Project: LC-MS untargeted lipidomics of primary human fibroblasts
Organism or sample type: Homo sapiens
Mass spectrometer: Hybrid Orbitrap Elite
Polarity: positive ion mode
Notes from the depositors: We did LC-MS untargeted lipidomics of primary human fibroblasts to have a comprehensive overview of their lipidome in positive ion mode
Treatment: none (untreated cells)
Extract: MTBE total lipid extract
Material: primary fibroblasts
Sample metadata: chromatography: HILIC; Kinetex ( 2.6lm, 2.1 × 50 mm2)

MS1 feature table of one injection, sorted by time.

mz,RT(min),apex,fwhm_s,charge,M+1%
312.165,3.30,6.4e3,20,-,-
254.196,3.30,5.5e3,20,-,-
401.345,3.30,5.4e3,6,-,-
354.285,3.30,5.3e3,13,-,-
227.212,3.30,5.3e3,5,-,-
277.228,3.30,5.3e3,9,-,-
486.415,3.30,4.1e3,6,-,-
273.167,3.31,1.7e4,10,-,-
284.331,3.31,1.7e4,9,-,-
342.249,3.31,1.5e4,4,-,-
370.280,3.31,1.3e4,4,-,-
207.159,3.31,7.9e3,14,-,-
334.166,3.31,6.9e3,34,-,-
322.285,3.31,6.9e3,22,-,-
356.192,3.31,6.6e3,56,-,-
310.222,3.31,6.2e3,5,-,-
265.264,3.31,5.4e3,24,-,-
471.342,3.31,5.4e3,13,-,-
208.206,3.31,4.8e3,12,-,-
760.219,3.31,4.5e3,10,-,-
704.515,3.32,1.5e4,3,-,-
373.220,3.32,1.2e4,9,-,-
384.295,3.32,7.5e3,16,-,-
426.357,3.32,5.9e3,12,-,-
328.197,3.32,4.8e3,6,-,-
416.249,3.32,4.7e3,8,-,-
613.553,3.32,4.5e3,12,-,-
213.123,3.34,1.2e4,11,-,-
396.332,3.34,9.5e3,16,-,-
452.394,3.34,7.5e3,65,-,-
284.961,3.34,5.2e3,7,-,-
291.243,3.34,5.1e3,7,-,-
211.189,3.34,4.6e3,7,-,-
668.645,3.34,4.3e3,8,-,-
314.269,3.34,4.1e3,7,-,-
463.316,3.35,1.0e4,11,-,-
854.583,3.35,9.1e3,22,-,-
826.107,3.35,8.6e3,5,-,-
266.248,3.35,7.9e3,16,-,-
436.399,3.35,6.2e3,12,-,-
310.259,3.35,5.1e3,10,-,-
369.125,3.35,3.8e3,8,-,-
313.212,3.35,3.7e3,9,-,-
295.227,3.35,3.6e3,5,-,-
398.363,3.37,1.6e4,24,-,-
810.557,3.37,9.6e3,14,-,-
455.348,3.37,8.5e3,11,-,-
225.196,3.37,6.3e3,27,-,-
614.427,3.37,5.4e3,7,-,-
685.202,3.37,4.2e3,12,-,-
400.071,3.38,9.3e3,13,-,-
382.316,3.38,7.7e3,19,-,-
285.096,3.38,7.7e3,6,-,-
295.212,3.38,6.8e3,15,-,-
233.165,3.38,6.6e3,6,-,-
413.337,3.38,6.4e3,7,-,-
399.322,3.38,5.1e3,21,-,-
339.160,3.39,1.1e4,16,-,-
790.588,3.39,1.1e4,12,1,67
570.457,3.39,9.0e3,21,-,-
297.114,3.39,6.0e3,13,-,-
759.221,3.39,5.7e3,7,-,-
290.269,3.39,5.6e3,7,-,-
873.267,3.39,5.0e3,7,-,-
217.106,3.39,4.7e3,7,-,-
442.400,3.41,8.9e3,26,-,-
408.368,3.41,8.0e3,5,-,-
847.617,3.41,5.8e3,7,-,-
212.165,3.41,5.8e3,16,-,-
389.269,3.41,5.0e3,5,-,-
1146.337,3.41,4.6e3,12,-,-
306.134,3.42,1.7e4,30,-,-
613.977,3.42,1.4e4,2,-,-
848.120,3.42,1.2e4,7,-,-
354.311,3.42,7.5e3,15,-,-
200.237,3.42,6.2e3,10,-,-
524.452,3.42,5.7e3,7,-,-
402.357,3.43,9.5e3,8,-,-
834.615,3.43,9.4e3,15,-,-
238.217,3.43,8.0e3,29,-,-
227.176,3.43,5.8e3,16,-,-
453.785,3.43,5.8e3,6,-,-
640.615,3.43,5.6e3,8,-,-
833.240,3.43,5.5e3,9,-,-
595.588,3.43,5.2e3,16,-,-
572.415,3.43,5.1e3,7,-,-
228.232,3.43,4.7e3,7,-,-
539.405,3.43,4.3e3,6,-,-
748.542,3.45,1.2e4,4,-,-
751.619,3.45,1.2e4,5,-,-
213.196,3.45,7.9e3,22,-,-
298.223,3.45,5.8e3,13,-,-
324.274,3.45,5.8e3,32,-,-
298.274,3.45,5.3e3,12,-,-
658.510,3.45,5.0e3,12,-,-
527.435,3.45,4.3e3,4,-,-
400.290,3.46,1.9e4,4,-,-
327.201,3.46,1.6e4,4,-,-
805.564,3.46,1.3e4,16,1,64
349.183,3.46,1.2e4,3,-,-
294.243,3.46,1.1e4,5,-,-
386.275,3.46,9.1e3,5,-,-
832.635,3.46,5.3e3,7,-,-
360.170,3.48,1.4e4,18,-,-
259.098,3.48,1.0e4,12,-,-
540.447,3.48,9.9e3,41,-,-
848.630,3.48,9.4e3,15,-,-
257.303,3.48,9.0e3,27,-,-
261.131,3.48,8.8e3,20,-,-
369.384,3.48,8.4e3,8,-,-
286.958,3.48,6.5e3,6,-,-
444.379,3.48,6.4e3,8,-,-
584.473,3.48,5.7e3,12,-,-
354.249,3.48,5.5e3,10,-,-
219.049,3.48,4.9e3,11,-,-
855.586,3.48,3.9e3,5,-,-
283.098,3.49,1.4e4,10,-,-
526.432,3.49,1.4e4,21,-,-
321.117,3.49,1.1e4,8,-,-
898.609,3.49,9.2e3,11,1,67
327.264,3.49,7.9e3,7,-,-
469.363,3.49,7.6e3,14,-,-
277.109,3.49,6.9e3,14,-,-
280.238,3.49,6.1e3,4,-,-
407.055,3.49,5.7e3,6,-,-
516.208,3.49,5.2e3,16,-,-
214.040,3.49,4.6e3,4,-,-
835.618,3.49,4.4e3,7,-,-
307.101,3.50,1.6e4,13,-,-
820.599,3.50,1.5e4,14,1,39
233.065,3.50,1.2e4,22,-,-
217.051,3.50,1.2e4,10,-,-
213.160,3.50,9.9e3,13,-,-
599.390,3.50,7.7e3,6,-,-
505.389,3.50,5.2e3,8,-,-
613.553,3.50,4.7e3,11,-,-
245.082,3.52,1.2e4,16,-,-
948.719,3.52,5.9e3,10,-,-
424.363,3.52,5.4e3,12,-,-
942.636,3.53,9.6e3,8,-,-
480.335,3.53,6.3e3,5,-,-
386.338,3.53,5.6e3,21,-,-
474.327,3.53,4.6e3,7,-,-
297.242,3.53,4.4e3,9,-,-
319.083,3.53,3.8e3,6,-,-
476.329,3.53,3.2e3,5,-,-
313.285,3.54,9.6e3,10,-,-
1063.804,3.54,6.0e3,9,-,-
342.249,3.54,5.8e3,13,-,-
892.656,3.54,5.6e3,7,-,-
920.688,3.54,5.4e3,8,-,-
992.746,3.54,5.4e3,4,-,-
273.114,3.54,3.8e3,6,-,-
217.107,3.56,7.9e3,6,-,-
277.910,3.56,5.8e3,16,-,-
416.301,3.56,5.6e3,5,-,-
465.376,3.56,5.5e3,4,-,-
247.081,3.56,5.1e3,13,-,-
372.311,3.56,4.7e3,6,-,-
368.301,3.57,6.3e3,7,-,-
223.169,3.57,5.9e3,14,-,-
269.211,3.57,5.3e3,7,-,-
477.358,3.57,4.1e3,7,-,-
567.400,3.57,4.0e3,6,-,-
346.154,3.59,7.8e3,28,-,-
878.641,3.59,7.5e3,12,-,-
416.232,3.59,6.6e3,11,-,-
261.096,3.59,6.4e3,14,-,-
689.524,3.59,4.4e3,8,-,-
327.253,3.59,4.2e3,4,-,-
500.358,3.59,4.1e3,7,-,-
864.625,3.60,1.3e4,10,1,43
463.342,3.60,6.4e3,9,-,-
759.221,3.60,5.7e3,7,-,-
393.209,3.60,5.6e3,7,-,-
539.405,3.60,5.2e3,14,-,-
680.406,3.60,4.3e3,5,-,-
873.267,3.60,3.8e3,6,-,-
528.410,3.60,3.8e3,9,-,-
908.651,3.61,8.4e3,10,-,-
1036.772,3.61,8.1e3,7,-,-
681.484,3.61,7.4e3,13,-,-
438.379,3.61,6.1e3,7,-,-
368.425,3.61,6.1e3,9,-,-
206.243,3.63,1.3e4,35,-,-
502.348,3.63,1.1e4,4,2,65
713.544,3.63,9.7e3,6,-,-
527.402,3.63,6.4e3,7,-,-
369.125,3.63,5.4e3,12,-,-
207.159,3.63,5.4e3,5,-,-
407.055,3.64,8.8e3,5,-,-
444.379,3.64,5.9e3,13,-,-
360.363,3.64,5.7e3,7,-,-
286.958,3.64,4.6e3,14,-,-
477.310,3.64,4.6e3,7,-,-
249.206,3.64,4.3e3,7,-,-
486.342,3.64,4.0e3,7,-,-
389.251,3.65,8.3e3,16,-,-
499.372,3.65,4.2e3,6,-,-
757.570,3.67,1.7e4,4,-,-
